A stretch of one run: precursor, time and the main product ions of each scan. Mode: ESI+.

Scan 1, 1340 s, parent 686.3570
<peaks>
149.0446 / 430
184.0731 / 999
221.0842 / 307
225.0440 / 287
227.0409 / 129
239.0941 / 160
281.0500 / 128
285.0087 / 201
341.0190 / 377
343.0164 / 251
357.0681 / 185
359.0292 / 579
360.0268 / 245
361.0268 / 400
</peaks>

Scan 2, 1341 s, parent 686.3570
<peaks>
341.0033 / 169
343.0556 / 128
355.1031 / 157
356.0726 / 114
357.0096 / 178
429.0429 / 459
430.0667 / 320
431.0590 / 999
545.4314 / 222
546.4244 / 145
623.3752 / 110
641.3322 / 100
668.4268 / 182
669.3701 / 653
</peaks>

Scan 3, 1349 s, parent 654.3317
<peaks>
184.0959 / 21
469.4928 / 47
573.5452 / 74
591.5234 / 55
594.3184 / 22
596.5334 / 41
598.4017 / 50
608.5034 / 22
609.4136 / 109
610.5663 / 50
635.7977 / 37
636.4662 / 105
637.3521 / 999
638.1488 / 46
</peaks>

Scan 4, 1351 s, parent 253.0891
<peaks>
109.1140 / 80
111.1217 / 47
123.0773 / 44
141.1224 / 53
169.0718 / 106
179.0553 / 137
193.0767 / 118
194.9894 / 684
196.0984 / 59
211.0023 / 962
217.1266 / 216
225.1640 / 64
235.1382 / 999
235.9450 / 68
</peaks>

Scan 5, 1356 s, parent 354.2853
<peaks>
103.0492 / 999
151.0493 / 20
152.1521 / 17
175.0306 / 784
191.1400 / 13
193.0967 / 26
266.9320 / 59
291.2032 / 14
294.1815 / 16
309.1437 / 56
318.3248 / 23
319.2672 / 31
336.2651 / 199
337.2366 / 410
</peaks>

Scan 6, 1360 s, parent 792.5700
<peaks>
509.2495 / 14
605.6045 / 129
606.6339 / 214
607.6044 / 999
608.4957 / 22
651.6072 / 47
711.9585 / 11
729.4291 / 11
734.6949 / 14
774.6071 / 48
775.5203 / 18
</peaks>

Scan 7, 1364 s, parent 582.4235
<peaks>
309.3326 / 44
371.2119 / 63
433.3111 / 46
439.4874 / 62
441.3288 / 130
519.4125 / 236
523.5918 / 42
524.4188 / 632
525.2706 / 141
526.2656 / 999
527.3215 / 138
537.5370 / 150
564.4311 / 221
582.4233 / 183
</peaks>

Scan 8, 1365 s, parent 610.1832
<peaks>
149.0448 / 465
184.0732 / 619
185.0770 / 116
221.0840 / 545
239.0946 / 261
266.9991 / 167
281.0512 / 333
285.0096 / 999
299.0617 / 471
344.9764 / 146
355.0697 / 928
400.9848 / 237
415.0355 / 77
418.9959 / 164
</peaks>

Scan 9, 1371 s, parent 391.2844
<peaks>
89.0912 / 17
113.0863 / 313
148.9481 / 999
166.9768 / 218
195.0449 / 92
251.0873 / 45
261.0321 / 237
279.1282 / 977
280.0024 / 39
285.2991 / 17
331.1474 / 17
346.2436 / 22
355.3014 / 19
373.2786 / 110
</peaks>

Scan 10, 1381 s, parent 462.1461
<peaks>
341.2836 / 28
342.3579 / 25
359.3248 / 14
388.3520 / 14
399.1685 / 56
402.2545 / 20
404.2755 / 19
417.2740 / 64
419.3647 / 17
443.4013 / 87
444.3824 / 160
445.1120 / 999
446.1530 / 14
453.9327 / 18
</peaks>

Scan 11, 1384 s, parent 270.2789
<peaks>
109.1362 / 43
123.0967 / 53
158.1852 / 491
168.1254 / 47
196.1387 / 50
210.0570 / 71
223.2265 / 54
224.1907 / 42
225.1321 / 48
228.1844 / 81
234.2255 / 80
235.2431 / 82
252.1500 / 999
253.1919 / 443
</peaks>

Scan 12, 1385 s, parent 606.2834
<peaks>
265.2859 / 240
267.2454 / 118
268.2495 / 61
321.2434 / 77
321.9951 / 372
364.3620 / 119
465.3981 / 125
516.2994 / 129
531.7322 / 37
546.3815 / 229
548.5167 / 100
561.3596 / 50
588.2910 / 999
589.1544 / 48
</peaks>

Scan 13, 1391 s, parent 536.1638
<peaks>
149.0449 / 726
167.0553 / 155
184.0732 / 73
221.0843 / 143
223.0635 / 92
225.0429 / 96
239.0946 / 67
281.0512 / 799
299.0619 / 999
326.9659 / 102
341.0178 / 90
344.9763 / 370
359.0284 / 115
415.0369 / 152
</peaks>

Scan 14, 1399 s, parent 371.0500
<peaks>
106.0866 / 22
116.9682 / 148
118.9839 / 19
159.0151 / 26
161.0307 / 17
192.8977 / 23
195.0361 / 999
268.9503 / 84
295.0023 / 18
309.2787 / 17
310.9973 / 99
329.0079 / 107
353.0442 / 46
371.0555 / 61
</peaks>

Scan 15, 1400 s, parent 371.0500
<peaks>
129.0504 / 101
147.0057 / 101
195.0089 / 212
241.1434 / 113
259.1942 / 346
294.9636 / 135
309.3491 / 65
310.2374 / 49
311.1412 / 176
326.2802 / 41
329.0269 / 999
353.2289 / 223
354.1797 / 43
355.0514 / 526
</peaks>

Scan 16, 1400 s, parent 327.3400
<peaks>
95.0855 / 22
97.1008 / 16
98.9842 / 999
105.0345 / 13
109.1010 / 25
123.1174 / 21
153.0703 / 33
170.1487 / 11
174.9920 / 146
233.0361 / 61
251.0465 / 30
309.1841 / 14
309.2232 / 16
327.3379 / 20
</peaks>

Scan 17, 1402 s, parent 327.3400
<peaks>
99.0101 / 13
123.1224 / 21
174.9607 / 100
235.1351 / 15
243.9963 / 16
250.9425 / 999
251.8873 / 31
253.1305 / 39
267.1360 / 97
281.2944 / 34
282.2911 / 26
285.1396 / 34
295.2960 / 17
309.2726 / 162
</peaks>

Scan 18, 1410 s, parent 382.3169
<peaks>
103.0157 / 999
175.0496 / 751
251.1069 / 32
303.8648 / 34
308.2508 / 43
309.2379 / 25
322.3238 / 92
323.2258 / 32
336.3293 / 53
337.2396 / 311
338.0999 / 85
346.2119 / 38
364.3559 / 405
365.2738 / 110
</peaks>

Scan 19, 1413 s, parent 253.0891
<peaks>
139.1248 / 46
151.0697 / 47
165.2167 / 89
168.8421 / 63
177.0552 / 53
179.1634 / 45
193.0984 / 196
195.0201 / 427
197.0667 / 152
207.1689 / 101
211.0745 / 628
217.2189 / 118
235.1838 / 999
236.1045 / 59
</peaks>

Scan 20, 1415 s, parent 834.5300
<peaks>
207.9719 / 110
355.0941 / 56
356.1109 / 33
357.1643 / 52
627.6251 / 129
649.5653 / 999
650.5364 / 52
736.7057 / 85
737.6759 / 23
747.5669 / 751
748.5630 / 121
774.7421 / 19
816.7262 / 138
817.6597 / 26
</peaks>

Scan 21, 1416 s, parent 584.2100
<peaks>
100.1124 / 106
133.0856 / 80
223.0633 / 330
224.0637 / 90
225.0595 / 190
283.2633 / 76
285.0092 / 108
286.0102 / 67
287.0074 / 116
299.0612 / 80
355.0694 / 322
356.0704 / 297
357.0675 / 999
526.2850 / 63
</peaks>

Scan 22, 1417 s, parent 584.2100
<peaks>
223.0603 / 37
224.0391 / 12
225.0431 / 27
299.1503 / 13
355.1012 / 17
356.1029 / 18
357.0998 / 51
371.1330 / 412
372.1600 / 308
373.0974 / 999
373.7137 / 67
447.1334 / 23
521.1183 / 186
538.9642 / 32
</peaks>

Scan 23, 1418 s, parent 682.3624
<peaks>
309.2945 / 26
497.3779 / 98
546.5019 / 42
577.4719 / 18
581.2436 / 36
601.4182 / 31
606.2108 / 102
619.4624 / 110
627.4520 / 19
637.2637 / 999
638.0346 / 54
646.6749 / 19
664.4033 / 73
665.5367 / 43
</peaks>

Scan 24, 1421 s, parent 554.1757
<peaks>
223.1155 / 43
298.0086 / 35
371.0725 / 999
437.3412 / 28
448.8968 / 46
450.3276 / 31
480.2738 / 35
491.4557 / 114
509.4156 / 178
518.2420 / 34
519.1815 / 119
535.4767 / 41
536.1710 / 117
537.3414 / 530
</peaks>

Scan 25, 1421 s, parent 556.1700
<peaks>
371.1071 / 295
372.1215 / 102
373.1805 / 999
447.3381 / 106
451.1471 / 113
480.4839 / 112
483.3605 / 132
493.4017 / 349
511.3787 / 107
520.6251 / 110
521.3248 / 211
538.2282 / 610
538.9188 / 147
539.5203 / 495
</peaks>

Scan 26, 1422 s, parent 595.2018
<peaks>
339.1829 / 246
341.0804 / 226
373.0433 / 427
395.3667 / 149
429.2293 / 183
454.4514 / 158
531.5370 / 150
537.3201 / 200
550.5513 / 234
559.6774 / 156
576.5045 / 212
577.4510 / 999
578.3584 / 378
579.1298 / 811
</peaks>

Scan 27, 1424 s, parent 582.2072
<peaks>
122.9955 / 64
156.0443 / 57
174.1514 / 58
223.0630 / 414
225.0441 / 63
252.9619 / 60
281.0502 / 109
285.0109 / 130
322.2749 / 63
355.0700 / 999
371.0926 / 134
372.0841 / 58
388.9556 / 66
407.3118 / 63
</peaks>

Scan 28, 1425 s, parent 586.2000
<peaks>
223.1021 / 29
225.0971 / 43
357.1378 / 41
358.1349 / 30
359.0734 / 38
371.2219 / 74
372.1429 / 142
373.0950 / 899
374.0960 / 495
375.1070 / 999
376.0241 / 26
449.2401 / 34
523.1530 / 249
541.2108 / 38
</peaks>

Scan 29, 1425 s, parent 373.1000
<peaks>
149.0446 / 24
266.9983 / 50
267.9983 / 35
268.9964 / 139
270.9733 / 37
283.0484 / 41
283.2636 / 24
285.0096 / 245
286.0100 / 142
287.0067 / 999
299.0638 / 20
301.0596 / 56
341.0328 / 32
357.0678 / 710
</peaks>

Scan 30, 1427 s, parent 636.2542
<peaks>
184.0312 / 169
309.3634 / 84
353.2634 / 103
371.0713 / 999
495.4772 / 94
519.2691 / 113
524.4590 / 115
541.2237 / 86
573.4730 / 72
575.7298 / 80
591.5364 / 488
617.5281 / 105
618.4088 / 351
619.4222 / 102
</peaks>

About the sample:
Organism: Mus musculus
Instrument: LTQ Orbitrap Velos
Preparation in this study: MPLEx chloroform/methanol extraction of homogenized lung; lipid (organic) phase analyzed by LC-MS/MS on LTQ Orbitrap Velos, positive mode.
Treatment: mock infection (PBS)
Method: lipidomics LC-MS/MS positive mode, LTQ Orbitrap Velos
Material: lung
Time: 4 days
Study: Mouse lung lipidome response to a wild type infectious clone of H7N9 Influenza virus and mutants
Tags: omics, lipidomics, H7N9
